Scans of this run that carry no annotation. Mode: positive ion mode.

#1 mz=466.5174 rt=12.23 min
214.2117 (60), 226.9502 (63), 227.1900 (33), 227.9494 (40), 242.2464 (79), 243.2100 (29), 243.2845 (37), 244.9912 (32), 256.2620 (38), 257.2742 (32), 265.9617 (40), 270.2728 (35), 283.2702 (31), 294.9305 (61), 301.2717 (35), 302.1667 (33), 355.0777 (39), 365.3485 (44), 416.4306 (44), 418.9598 (28), 463.1921 (29), 463.2648 (33), 463.2972 (100), 463.7147 (33), 463.7704 (67), 464.2718 (33), 464.3065 (53)

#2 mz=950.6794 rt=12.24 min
107.9666 (5), 217.1086 (5), 223.0288 (5), 226.9514 (8), 240.8978 (5), 265.9673 (5), 268.2552 (5), 271.9763 (4), 285.0949 (5), 286.1823 (39), 287.0740 (9), 287.1071 (17), 287.1525 (6), 287.1854 (12), 288.1943 (100), 288.2855 (11), 289.0760 (4), 289.1978 (24), 292.2441 (5), 294.9431 (5), 421.9461 (6), 430.9108 (6), 441.0053 (5), 469.9316 (5), 472.8853 (5), 491.1609 (5), 496.2669 (5), 537.9041 (8), 551.3224 (5), 566.9224 (6), 685.4290 (9), 687.4430 (5), 799.8854 (5), 815.5085 (7), 947.6028 (6), 948.5818 (11)

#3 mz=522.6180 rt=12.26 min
155.0653 (78), 171.0719 (82), 199.0600 (69), 209.1844 (100), 227.1180 (71), 229.0621 (71), 241.8312 (84), 252.9649 (75), 270.3154 (73), 284.2924 (82), 285.2997 (78), 305.1657 (71), 312.2866 (78), 316.2227 (76), 316.9767 (86), 333.2371 (76), 342.1506 (88), 412.9865 (73), 423.1525 (69), 452.1342 (69), 455.3139 (88), 495.1638 (76), 497.3134 (90), 503.3191 (63), 519.3688 (69), 520.2160 (90), 520.4304 (78), 520.4965 (71), 520.5575 (71)

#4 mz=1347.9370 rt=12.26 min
173.9883 (5), 226.9471 (4), 284.9167 (5), 370.0333 (6), 430.9107 (5), 432.9203 (5), 444.3122 (4), 460.9168 (4), 488.4835 (4), 507.6557 (4), 577.4686 (4), 602.9301 (4), 605.8813 (5), 634.8667 (6), 674.8354 (4), 682.4804 (4), 683.2395 (5), 685.4342 (100), 685.5584 (4), 685.6339 (5), 686.4367 (46), 686.6271 (4), 687.4336 (13), 690.4142 (4), 690.6704 (4), 695.5627 (5), 697.5844 (4), 701.4363 (4), 709.1401 (4), 726.4721 (5), 771.8593 (5), 913.0206 (4), 993.3169 (4), 1060.6704 (4), 1280.3754 (5), 1285.8060 (4)

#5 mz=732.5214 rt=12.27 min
151.1388 (4), 158.9644 (3), 193.1534 (3), 226.9459 (4), 362.9223 (3), 392.9427 (3), 430.9247 (4), 495.2623 (9), 496.2734 (4), 551.3256 (24), 552.3387 (8), 553.3302 (5), 563.5307 (3), 567.8843 (4), 576.8759 (4), 590.5380 (9), 595.2699 (3), 601.1776 (4), 607.3904 (14), 608.3839 (8), 634.1509 (4), 663.4482 (27), 664.4590 (14), 665.4482 (6), 679.3818 (4), 680.5275 (4), 686.4411 (18), 687.4417 (100), 688.4437 (39), 689.4396 (5), 689.5101 (3), 728.4755 (9), 729.4626 (8), 730.4556 (5), 730.5357 (4), 730.9646 (4)

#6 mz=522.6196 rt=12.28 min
156.9593 (50), 158.9648 (52), 184.8961 (100), 226.9506 (48), 252.2698 (51), 267.3310 (45), 268.2948 (48), 270.3089 (61), 308.8232 (64), 349.1833 (51), 363.1506 (54), 381.3368 (55), 414.6955 (58), 448.2978 (50), 449.2208 (46), 456.3027 (39), 458.9380 (82), 465.9118 (50), 496.0951 (52), 503.2911 (50), 504.3143 (55), 505.3195 (60), 506.5223 (52), 507.5224 (44), 519.3578 (48), 520.3390 (66), 520.5599 (88)

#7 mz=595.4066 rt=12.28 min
112.1326 (32), 200.1004 (46), 211.8030 (34), 226.9536 (41), 242.9283 (34), 284.9106 (38), 324.9438 (35), 347.1562 (35), 362.9194 (48), 393.9025 (45), 460.9221 (46), 463.8827 (51), 469.2511 (35), 470.2594 (33), 506.2502 (44), 525.2897 (100), 526.2936 (31), 527.2911 (35), 528.9858 (34), 529.1369 (61), 535.0112 (35), 535.4899 (33), 544.7051 (44), 574.3568 (47), 593.4674 (38), 593.8788 (36)

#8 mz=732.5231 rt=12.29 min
207.9551 (3), 216.9182 (3), 226.9530 (7), 274.0315 (3), 299.1969 (3), 307.9532 (4), 310.1287 (3), 362.9221 (3), 392.9081 (3), 405.7697 (3), 439.2076 (7), 459.2577 (3), 495.2685 (14), 496.2736 (6), 528.8577 (4), 538.9301 (3), 546.3036 (3), 549.8763 (3), 551.3257 (11), 589.5183 (4), 607.3932 (6), 628.6080 (3), 645.3188 (3), 663.4544 (16), 664.4508 (7), 665.4688 (4), 672.7452 (3), 685.4635 (3), 686.4346 (5), 687.4407 (100), 688.4443 (27), 689.4461 (15), 728.4708 (7), 729.4593 (4), 730.4712 (3), 730.5464 (3)

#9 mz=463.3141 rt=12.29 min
123.9377 (39), 150.0672 (46), 158.9673 (37), 186.0830 (37), 190.0446 (39), 199.0941 (36), 214.2190 (33), 226.9207 (35), 226.9570 (100), 228.9633 (49), 242.2462 (80), 243.2478 (32), 256.9684 (33), 262.9639 (32), 270.2757 (40), 278.0587 (27), 278.1573 (43), 287.1483 (38), 309.1624 (41), 318.1120 (40), 361.1515 (30), 393.2077 (55), 399.2470 (42), 418.0001 (31), 461.2867 (37)

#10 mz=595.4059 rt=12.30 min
123.0908 (38), 205.1101 (47), 243.1237 (37), 257.0800 (39), 265.9698 (37), 288.1505 (39), 291.0962 (32), 294.9686 (33), 295.1908 (47), 303.1387 (21), 331.2831 (41), 347.1748 (33), 350.0389 (46), 361.2082 (33), 371.0874 (48), 375.9824 (44), 401.9353 (31), 437.2289 (31), 443.7639 (32), 459.9018 (38), 460.8666 (32), 466.2082 (38), 469.2374 (60), 524.5884 (49), 525.2872 (100), 526.2758 (43), 556.4603 (45), 593.3702 (26), 593.5081 (61)

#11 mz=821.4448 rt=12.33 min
114.0876 (5), 131.0697 (5), 134.9983 (5), 156.9939 (5), 158.0970 (5), 158.2002 (4), 160.1135 (5), 160.1344 (5), 162.1293 (11), 163.1222 (5), 164.1405 (5), 179.1249 (5), 220.1648 (4), 287.2589 (5), 288.1903 (4), 294.9372 (5), 316.2227 (5), 445.0464 (4), 486.2939 (5), 533.0284 (4), 550.0151 (5), 607.3595 (4), 615.3239 (5), 638.0348 (4), 681.9193 (5), 685.4327 (100), 686.4387 (53), 687.4428 (15), 720.4542 (5), 795.7155 (4), 817.6063 (9), 818.6158 (19), 818.7176 (5), 819.4303 (5), 819.6094 (7), 819.6783 (11)

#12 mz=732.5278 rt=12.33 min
158.9647 (5), 226.9520 (4), 255.9387 (3), 344.2553 (3), 362.9357 (5), 363.1953 (4), 393.2109 (3), 428.0904 (3), 439.1438 (3), 439.2000 (4), 495.2624 (17), 496.2705 (9), 551.3232 (26), 552.2758 (3), 553.7636 (3), 589.5145 (7), 607.3952 (8), 639.3220 (3), 663.3231 (4), 663.4512 (28), 663.5388 (3), 664.4559 (9), 665.4578 (4), 667.5367 (3), 671.6245 (3), 686.4391 (15), 687.4396 (100), 687.7872 (3), 688.4456 (41), 689.4499 (11), 690.4489 (5), 728.4592 (5), 728.5470 (4), 729.4708 (5), 730.4724 (4), 730.6904 (3)

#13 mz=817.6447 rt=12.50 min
77.9768 (9), 139.1142 (11), 150.1295 (14), 151.0876 (9), 156.9866 (8), 172.0833 (8), 205.2040 (9), 226.9511 (13), 226.9924 (12), 237.2281 (9), 266.0396 (30), 271.1471 (9), 286.1778 (8), 338.1441 (8), 339.2939 (8), 340.3024 (9), 362.9301 (8), 418.7688 (8), 424.2506 (9), 474.9375 (10), 482.1812 (10), 515.8906 (8), 520.0771 (9), 539.2668 (9), 551.4632 (8), 575.5015 (27), 576.5073 (12), 577.5171 (8), 592.2115 (9), 608.7487 (10), 685.4355 (20), 686.4272 (12), 706.9650 (11), 745.4908 (11), 748.4870 (10), 815.5113 (100)

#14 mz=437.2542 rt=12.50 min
221.0841 (78), 300.9681 (80), 301.8282 (86), 303.0081 (61), 307.2376 (61), 369.8386 (97), 394.0720 (76), 401.9190 (59), 405.2284 (100), 407.3218 (61), 418.2682 (63), 433.3763 (66), 434.2062 (54), 435.2254 (75)

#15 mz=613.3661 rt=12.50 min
103.0035 (26), 122.0928 (32), 125.0920 (28), 136.1174 (27), 202.9642 (35), 209.0437 (31), 256.9682 (28), 270.9781 (100), 271.9842 (26), 283.2571 (23), 305.0931 (25), 319.2305 (25), 327.9920 (25), 355.0593 (27), 356.0723 (23), 357.0679 (37), 406.9552 (50), 436.4633 (31), 474.9492 (25), 503.5406 (25), 519.2879 (22), 548.3419 (28), 569.7926 (33), 576.4800 (28), 581.2957 (35), 610.3856 (32), 610.5102 (16), 611.3187 (31), 611.3694 (34), 611.7222 (47)

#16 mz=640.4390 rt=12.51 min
122.0994 (51), 123.0135 (45), 133.0843 (64), 139.0790 (47), 184.9690 (39), 204.2617 (43), 228.9811 (46), 255.2329 (52), 270.9702 (35), 272.1571 (33), 311.2928 (33), 353.2621 (35), 367.1880 (40), 391.2098 (37), 400.8388 (34), 412.3283 (55), 428.0127 (38), 474.9475 (37), 484.2149 (39), 502.9291 (46), 507.0962 (38), 555.3057 (43), 567.9277 (41), 569.3185 (100), 570.3079 (33), 571.3367 (36), 608.3658 (38), 624.1359 (34), 625.5881 (33), 636.4585 (38), 637.3395 (33), 637.4012 (58), 637.8496 (35), 638.3723 (53), 638.5225 (46), 638.5997 (33)

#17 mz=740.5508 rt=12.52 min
120.9709 (17), 128.9565 (8), 141.1740 (11), 164.0166 (34), 183.1790 (9), 195.0172 (10), 197.9839 (8), 226.9618 (25), 265.2560 (10), 265.9781 (14), 362.9417 (8), 369.1239 (8), 415.2408 (11), 430.9340 (17), 441.2491 (8), 464.7295 (9), 469.9425 (15), 470.9437 (9), 495.2830 (9), 532.3630 (8), 537.9338 (8), 577.5384 (24), 578.5481 (20), 579.5805 (10), 599.5198 (17), 600.5233 (24), 602.9322 (8), 605.9263 (11), 669.2179 (9), 698.5087 (8), 736.5211 (13), 736.5616 (8), 737.5421 (11), 738.5280 (11), 738.7798 (10), 740.5529 (100)

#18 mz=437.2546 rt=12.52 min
184.8930 (5), 199.0688 (6), 203.1345 (5), 207.0323 (5), 222.2785 (7), 300.9925 (3), 304.9810 (6), 311.1656 (5), 321.3022 (6), 358.9843 (5), 372.1999 (6), 406.7852 (4), 434.2236 (5), 435.2411 (9), 435.2773 (8), 437.2557 (100)

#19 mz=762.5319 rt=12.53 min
164.0180 (8), 165.0159 (12), 167.9890 (27), 177.0061 (9), 184.0796 (8), 185.9975 (21), 198.9787 (7), 200.9569 (8), 217.0906 (8), 226.9619 (16), 264.9953 (7), 265.9781 (10), 301.2203 (8), 352.9179 (7), 362.9345 (9), 386.9995 (9), 415.2703 (7), 418.9333 (9), 420.9035 (8), 430.9297 (13), 437.2308 (7), 441.2608 (10), 480.2667 (12), 488.8991 (13), 498.9263 (8), 506.2908 (8), 511.2573 (8), 523.4971 (8), 540.9175 (9), 624.8835 (9), 625.5203 (8), 758.6148 (11), 759.4891 (8), 760.4327 (7), 760.5151 (14), 762.5344 (100)

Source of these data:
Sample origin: Pseudomonas
Mass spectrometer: maXis
Study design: Pseudomonas isolates from human cystic fibrosis lungs were cultured and extracted with ethyl acetate or methanol for metabolomics. Controls are solvent or medium blanks. The design compares extraction solvents across isolates.
Preparation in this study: Bacterial cultures extracted with ethyl acetate or methanol; LC-MS on a maXis qTOF.
Run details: extract: methanol
Title: Pseudomonas Isolates HumanLung CF
